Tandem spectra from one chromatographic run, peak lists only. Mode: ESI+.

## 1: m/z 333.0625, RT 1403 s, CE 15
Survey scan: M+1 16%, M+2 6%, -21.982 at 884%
strong (>30%): 170.0520 170.9310 179.8074 182.8846 187.8351 190.0250 200.8591 202.8394 209.8749 221.1321 232.8293 236.8221 241.1215 249.8342 251.8499 254.8511 260.8340 262.8079 269.7962 275.0677 290.8561 296.8730

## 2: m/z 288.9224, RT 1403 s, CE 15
strong (>30%): 113.1148 129.8791 140.9082 157.8982 172.8593 173.0420 206.0565 210.8720 210.9684 211.8659 211.9520 226.8990 227.8832 228.8853 229.8698 237.8794 238.8513 251.8658 251.8983 254.8819 256.8419 256.8619

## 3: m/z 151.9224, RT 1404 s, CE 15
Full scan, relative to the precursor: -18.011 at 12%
strong (>30%): 100.4474 106.8728 139.9747

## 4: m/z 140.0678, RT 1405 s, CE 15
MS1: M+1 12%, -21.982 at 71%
strong (>30%): 100.9574

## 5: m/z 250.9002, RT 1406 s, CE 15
strong (>30%): 113.0647 116.9301 133.9147 134.8982 134.9444 135.9191 144.9333 150.9149 151.9229 156.0034 167.9186 168.8654 172.9902 176.8982 188.0598 188.9054 194.9065 235.8672
medium (5-30%): 132.9067 185.0509 210.8687 212.9139

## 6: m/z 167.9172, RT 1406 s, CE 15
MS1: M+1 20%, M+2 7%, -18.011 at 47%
strong (>30%): 120.9558 122.9602

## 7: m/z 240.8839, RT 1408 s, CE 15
strong (>30%): 107.1184 121.1167
medium (5-30%): 130.9055 134.9433 136.9017 139.0102 144.8962 151.0180 157.0361 165.9403 171.0631 172.8622 174.8655 180.9236 181.9229 184.8636 184.8799 185.8342 189.1371 192.9463 216.0782

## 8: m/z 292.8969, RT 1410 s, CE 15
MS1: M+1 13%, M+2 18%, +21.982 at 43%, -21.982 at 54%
strong (>30%): 145.8657 209.8730 227.7623
medium (5-30%): 112.9008 134.8940 175.0104 190.8817 196.8925 203.0294 204.9241 206.8973 207.8786 209.0757 211.8802 214.8336 214.8624 215.8657 246.8953 250.8392 252.8588 272.8409 277.9113

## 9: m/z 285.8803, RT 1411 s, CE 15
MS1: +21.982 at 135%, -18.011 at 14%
strong (>30%): 209.8732
medium (5-30%): 150.9185 171.8567 192.8734 210.8826 211.8720 212.8714 223.1386 227.8813 229.8719 261.9054
weak (<5%): 126.8768 156.9768 180.8649 194.8668 198.9581 199.8599 202.8957 230.8767 245.9967 246.9028 250.8990

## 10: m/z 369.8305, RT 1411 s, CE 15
strong (>30%): 136.0644 155.9849 182.9100 197.1317 205.8487 207.8786 212.8840 227.7887 233.0542 236.8560 242.9727 248.8231 249.8351 267.9948 270.9511 278.3140 278.8315 279.8080 284.8751 285.8585 297.8470 299.8326

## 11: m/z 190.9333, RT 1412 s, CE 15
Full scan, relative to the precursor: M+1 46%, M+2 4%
strong (>30%): 132.9055
medium (5-30%): 107.0496 118.9194 122.9664 125.0796 133.1472 133.9111 150.9164 160.1665 187.1855

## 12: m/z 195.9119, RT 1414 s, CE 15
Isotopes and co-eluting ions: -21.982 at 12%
strong (>30%): 135.0388 136.8953 136.9068 138.9473 150.9158 152.0705

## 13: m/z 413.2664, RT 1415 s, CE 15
strong (>30%): 134.9418 171.0027 188.8636 200.9462 204.8270 233.0604 261.8798 265.8113 266.8047 271.7359 276.2567 282.8107 283.1734 284.9223 290.7666 320.7753 324.0912 324.8290 326.8601 326.9715 354.7608 357.7975

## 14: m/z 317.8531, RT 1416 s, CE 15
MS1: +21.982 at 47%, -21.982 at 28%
strong (>30%): 147.1181 150.9164 169.8621 173.1281 187.1821 191.8407 196.8544 201.0076 213.8416 214.8282 217.1945 217.8650 220.8948 236.0962 236.8793 240.8855 240.9460 246.8685 247.8344 273.8492 275.8702 287.8524

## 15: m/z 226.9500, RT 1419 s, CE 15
strong (>30%): 107.0834 132.9039 156.8869 157.8929
medium (5-30%): 149.9085

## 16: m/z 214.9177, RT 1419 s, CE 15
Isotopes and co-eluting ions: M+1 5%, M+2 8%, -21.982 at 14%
strong (>30%): 112.9250 141.7605

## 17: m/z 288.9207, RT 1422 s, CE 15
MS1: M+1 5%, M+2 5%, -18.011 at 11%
strong (>30%): 114.8754 127.8630 132.9014 136.8795 142.8686 150.9003 172.8579 193.8735 194.8722 200.9177 202.8886 206.8995 209.8718 211.8649 211.8711 212.1862 228.8787 228.8855 251.0999 251.8901
medium (5-30%): 218.8710 243.9070

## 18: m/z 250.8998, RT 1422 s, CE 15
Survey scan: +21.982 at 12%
strong (>30%): 100.9571 133.9088 133.9133 141.0756 150.9193 151.9220 160.9258 167.9374 178.9096 189.8638 191.8601 194.9080 198.8992
medium (5-30%): 116.8708 132.9039 138.9165 140.9106 151.1286 153.9193 163.0839 163.9139 202.9153

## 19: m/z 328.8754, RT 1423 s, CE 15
strong (>30%): 162.9137 175.8686 198.8151 213.8513 223.8014 236.8524 249.8260 249.8465 269.8340 269.8397 287.8514 288.8538 311.0773
medium (5-30%): 163.9837 189.8322 189.8661 213.8767 268.8271 271.8295 285.8496 289.8599 290.8519

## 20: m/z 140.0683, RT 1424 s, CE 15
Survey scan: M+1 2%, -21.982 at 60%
strong (>30%): 112.6997

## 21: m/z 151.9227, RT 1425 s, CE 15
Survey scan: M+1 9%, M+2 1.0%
strong (>30%): 116.9341 139.9587
medium (5-30%): 119.8327 137.9047

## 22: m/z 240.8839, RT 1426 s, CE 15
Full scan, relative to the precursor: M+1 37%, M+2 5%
strong (>30%): 116.9633 117.9314 133.9033 133.9118 142.0294 142.0532 142.0716 145.1768 151.9250 156.8862 157.0179 167.9170 173.8681 174.9330 180.9181 182.1485 184.8844 198.9315 202.8550 204.8771 211.0478 225.8911

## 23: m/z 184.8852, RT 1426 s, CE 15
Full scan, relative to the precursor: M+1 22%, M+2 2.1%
strong (>30%): 122.9535 140.9665 150.9115 157.0771

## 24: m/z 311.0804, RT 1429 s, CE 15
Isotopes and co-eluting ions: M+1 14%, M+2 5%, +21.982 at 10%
strong (>30%): 209.8730 210.8714 211.8713 227.8864
medium (5-30%): 120.0090 140.9589 144.9308 192.8712 209.8810 210.8004 210.8830 211.8652 218.0347 223.7888 228.8840 245.8906 250.9020 252.8950 252.9039 256.0243 257.1900 278.8652

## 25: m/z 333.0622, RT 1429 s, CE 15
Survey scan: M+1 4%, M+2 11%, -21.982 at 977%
strong (>30%): 127.9915 141.0711 158.9325 185.8425 188.8392 200.8382 204.8358 207.8377 209.2129 210.8544 214.9232 240.8741 249.8271 249.8443 251.8304 258.8127 258.8787 262.8232 295.8835 297.8516
medium (5-30%): 191.8485 212.8394

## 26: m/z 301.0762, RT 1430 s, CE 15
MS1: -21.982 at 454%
strong (>30%): 116.9306 128.8736 132.9038 144.8556 180.8757 196.8684 209.8710 211.8438 216.1760 245.8531 246.8583 250.9072
medium (5-30%): 173.9423 187.8512 192.8852 204.9031 211.8871 219.8567 220.8757 227.8811 259.1035 270.9013

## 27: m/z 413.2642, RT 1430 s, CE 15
strong (>30%): 204.8327 205.8417 232.9494 233.0970 263.8134 317.7583 355.7559 355.7682 357.3863 371.7654 397.7754 413.2618
medium (5-30%): 188.9416 225.2395 245.7706 247.0565 258.8576 265.8054 271.8149 306.7507 336.7976 369.8360

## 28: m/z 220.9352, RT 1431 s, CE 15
strong (>30%): 111.8907 128.0587 131.0483 133.9094 135.0467 151.0148 151.9144 156.8920 174.9388 213.1622
medium (5-30%): 116.9303 132.9000 133.9158 134.8819 151.9199 166.9211 187.8546 204.0869 206.0922 206.1120 210.0119 210.1283

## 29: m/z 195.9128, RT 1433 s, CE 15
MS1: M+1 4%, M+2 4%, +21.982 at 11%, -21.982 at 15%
strong (>30%): 120.9422 141.0670 178.0642
medium (5-30%): 132.9059 136.9004 138.9629 140.0600 140.9611 156.9604

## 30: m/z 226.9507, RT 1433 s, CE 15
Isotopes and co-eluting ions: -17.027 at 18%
strong (>30%): 132.9029 149.9052
medium (5-30%): 119.0855 133.9089 133.9134 134.9218 136.9017 139.1449 151.1582 151.8631 151.9052 151.9152 156.0909 156.8889 156.9713 162.9751 186.9431 220.8799

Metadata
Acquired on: Waters SYNAPT G2-S
